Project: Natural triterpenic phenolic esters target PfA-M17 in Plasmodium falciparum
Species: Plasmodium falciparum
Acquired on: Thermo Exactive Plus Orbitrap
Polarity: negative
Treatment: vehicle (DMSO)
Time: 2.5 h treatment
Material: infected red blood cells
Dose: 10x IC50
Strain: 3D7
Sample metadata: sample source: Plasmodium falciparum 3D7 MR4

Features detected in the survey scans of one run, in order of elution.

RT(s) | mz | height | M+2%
665 | 373.305 | 9.5e5 | -
667 | 214.176 | 7.2e5 | -
668 | 260.112 | 4.9e5 | -
669 | 388.269 | 1.4e6 | -
669 | 387.285 | 6.8e5 | -
669 | 254.175 | 3.7e5 | -
670 | 209.058 | 1.9e6 | -
672 | 232.118 | 3.8e6 | -
672 | 223.019 | 2.3e6 | -
672 | 259.128 | 4.1e5 | -
675 | 195.032 | 4.6e5 | -
676 | 213.037 | 4.0e5 | -
677 | 362.049 | 2.2e6 | -
677 | 369.020 | 4.2e5 | -
683 | 117.055 | 1.0e6 | -
686 | 158.118 | 3.8e6 | -
686 | 209.058 | 2.6e6 | -
686 | 216.159 | 1.8e6 | -
690 | 173.100 | 5.6e5 | -
691 | 262.128 | 1.3e6 | -
692 | 219.086 | 2.0e6 | -
693 | 209.058 | 2.6e6 | 34
693 | 178.079 | 4.5e5 | -
695 | 173.128 | 7.6e5 | -
695 | 173.100 | 6.8e5 | -
698 | 208.074 | 6.0e5 | -
698 | 233.120 | 5.0e5 | -
699 | 277.128 | 6.9e5 | -
702 | 159.065 | 2.9e6 | -
702 | 215.183 | 2.3e6 | -
702 | 174.084 | 1.1e6 | -
702 | 237.090 | 5.0e5 | -
702 | 241.068 | 4.1e5 | -
703 | 158.024 | 1.5e6 | -
703 | 339.038 | 1.5e6 | 5
704 | 129.055 | 2.7e6 | -
705 | 218.102 | 1.3e6 | -
705 | 211.058 | 4.4e5 | -
705 | 129.055 | 2.7e6 | -
707 | 200.165 | 4.0e6 | -
707 | 218.102 | 1.7e6 | -
709 | 122.024 | 6.9e5 | -
709 | 389.300 | 4.7e5 | -
710 | 173.100 | 7.3e5 | -
712 | 114.092 | 1.1e6 | -
713 | 183.026 | 4.1e5 | -
718 | 197.078 | 2.8e6 | -
718 | 209.040 | 4.8e5 | -
719 | 116.928 | 1.7e6 | -
719 | 130.943 | 1.5e6 | -
719 | 352.157 | 6.8e5 | -
719 | 245.033 | 4.5e5 | -
719 | 251.050 | 1.3e6 | -
719 | 199.000 | 4.1e5 | -
720 | 346.054 | 2.9e6 | -
722 | 261.133 | 3.3e6 | -
722 | 172.900 | 1.6e6 | -
722 | 174.898 | 1.5e6 | -
724 | 230.175 | 3.1e6 | -
724 | 215.183 | 2.3e6 | -
724 | 181.071 | 5.1e5 | -
726 | 217.107 | 1.3e6 | -
727 | 244.190 | 3.0e6 | -
727 | 488.234 | 8.6e5 | -
727 | 279.081 | 7.3e5 | -
729 | 171.065 | 5.3e5 | -
729 | 185.021 | 4.1e5 | -
733 | 121.029 | 8.3e5 | -
735 | 234.133 | 2.4e6 | -
735 | 174.112 | 9.4e5 | -
735 | 246.133 | 4.1e5 | -
737 | 114.092 | 1.1e6 | -
737 | 343.039 | 4.1e5 | -
739 | 141.055 | 1.2e6 | -
739 | 262.164 | 1.4e6 | -
739 | 149.062 | 6.6e5 | -
740 | 246.170 | 3.8e6 | -
740 | 263.148 | 1.1e6 | -
740 | 276.216 | 6.6e5 | -
740 | 247.117 | 4.3e5 | -
741 | 294.253 | 6.1e5 | -
741 | 157.050 | 3.9e5 | -
742 | 259.021 | 5.0e5 | -
746 | 213.037 | 1.1e6 | -
746 | 185.006 | 1.0e6 | -
746 | 207.013 | 5.5e5 | -
746 | 124.985 | 3.9e5 | -
746 | 228.995 | 3.8e5 | -
746 | 332.145 | 7.1e5 | -
748 | 248.031 | 8.3e5 | -
748 | 115.003 | 5.9e5 | -
749 | 117.019 | 1.5e6 | -
750 | 289.212 | 2.7e6 | -
750 | 229.191 | 2.4e6 | -
750 | 219.086 | 9.9e5 | -
750 | 317.243 | 7.5e5 | -
750 | 161.081 | 4.3e5 | -
754 | 199.021 | 1.5e6 | -
754 | 227.053 | 8.2e5 | -
755 | 372.139 | 6.8e5 | -
758 | 245.138 | 6.8e5 | -
758 | 191.088 | 5.0e5 | -
760 | 191.095 | 5.6e5 | -
761 | 244.190 | 3.2e6 | -
761 | 191.087 | 4.0e5 | -
761 | 138.055 | 1.4e6 | -
761 | 182.045 | 6.7e5 | -
762 | 247.128 | 4.0e5 | -
762 | 332.206 | 4.6e5 | -
764 | 258.206 | 2.5e6 | -
764 | 171.065 | 6.0e5 | -
765 | 343.258 | 5.6e5 | -
765 | 245.194 | 4.3e5 | -
765 | 158.118 | 4.1e6 | -
765 | 177.076 | 3.2e6 | -
765 | 247.056 | 1.6e6 | -
765 | 212.128 | 7.7e5 | -
765 | 191.087 | 5.8e5 | -
767 | 345.274 | 4.5e5 | -
767 | 304.077 | 4.0e5 | -
768 | 273.094 | 3.7e5 | -
769 | 191.096 | 5.8e5 | -
769 | 275.087 | 1.5e6 | -
770 | 261.071 | 1.5e6 | -
773 | 270.170 | 7.6e5 | -
774 | 304.175 | 2.0e6 | -
774 | 290.159 | 6.3e5 | -
774 | 310.198 | 6.2e5 | -
775 | 300.216 | 4.7e5 | -
776 | 247.056 | 2.7e6 | -
776 | 280.130 | 8.2e5 | -
776 | 229.045 | 4.3e5 | -
776 | 269.038 | 4.0e5 | -
777 | 141.055 | 1.6e6 | -
777 | 483.182 | 1.6e6 | -
777 | 115.039 | 6.3e5 | -
780 | 238.084 | 5.2e5 | -
781 | 202.107 | 2.8e6 | -
781 | 262.128 | 1.4e6 | -
781 | 290.213 | 1.2e6 | -
781 | 157.050 | 1.1e6 | -
781 | 147.065 | 9.6e5 | -
782 | 131.034 | 2.1e6 | -
782 | 175.031 | 5.0e5 | -
783 | 177.076 | 2.3e6 | -
783 | 197.017 | 5.0e5 | -
783 | 373.059 | 9.8e5 | -
783 | 184.097 | 4.5e5 | -
784 | 172.097 | 3.6e6 | -
784 | 351.078 | 2.8e6 | 2
784 | 257.038 | 1.0e6 | -
784 | 158.009 | 4.8e5 | -
784 | 176.032 | 4.0e5 | -
785 | 230.175 | 2.5e6 | -
785 | 303.191 | 4.1e5 | -
788 | 306.065 | 8.0e5 | -
789 | 159.065 | 2.5e6 | -
789 | 633.123 | 1.1e6 | 9
790 | 161.045 | 8.0e5 | -
790 | 346.124 | 5.8e5 | -
790 | 145.086 | 3.0e6 | -
790 | 117.055 | 1.6e6 | -
791 | 232.154 | 3.8e6 | -
791 | 133.013 | 3.5e6 | -
791 | 230.175 | 3.4e6 | -
791 | 240.159 | 7.4e5 | -
791 | 145.086 | 3.1e6 | -
791 | 159.065 | 2.7e6 | -
792 | 338.065 | 2.4e6 | 5
793 | 230.175 | 3.7e6 | -
793 | 115.003 | 3.5e6 | -
793 | 242.211 | 2.2e6 | -
793 | 154.086 | 1.1e6 | -
795 | 354.059 | 3.8e6 | 5
795 | 274.024 | 4.2e5 | -
796 | 147.029 | 2.6e6 | -
796 | 259.128 | 1.8e6 | -
796 | 275.020 | 1.6e6 | -
796 | 215.016 | 7.6e5 | -
797 | 174.956 | 1.9e6 | -
797 | 344.242 | 4.6e5 | -
799 | 112.985 | 5.5e5 | -
799 | 282.206 | 4.5e5 | -
801 | 242.211 | 2.7e6 | -
801 | 135.011 | 6.3e5 | -
802 | 268.190 | 5.1e5 | -
803 | 172.097 | 3.4e6 | -
803 | 156.102 | 2.4e6 | -
803 | 219.122 | 4.4e5 | -
803 | 219.086 | 8.0e5 | -
804 | 191.087 | 1.1e6 | -
805 | 190.053 | 1.2e6 | -
805 | 191.087 | 9.5e5 | -
806 | 273.094 | 4.4e5 | -
806 | 173.044 | 4.1e5 | -
806 | 230.138 | 3.7e5 | -
806 | 272.222 | 5.0e5 | -
807 | 129.019 | 3.3e6 | -
807 | 187.097 | 1.3e6 | -
808 | 145.050 | 1.6e6 | -
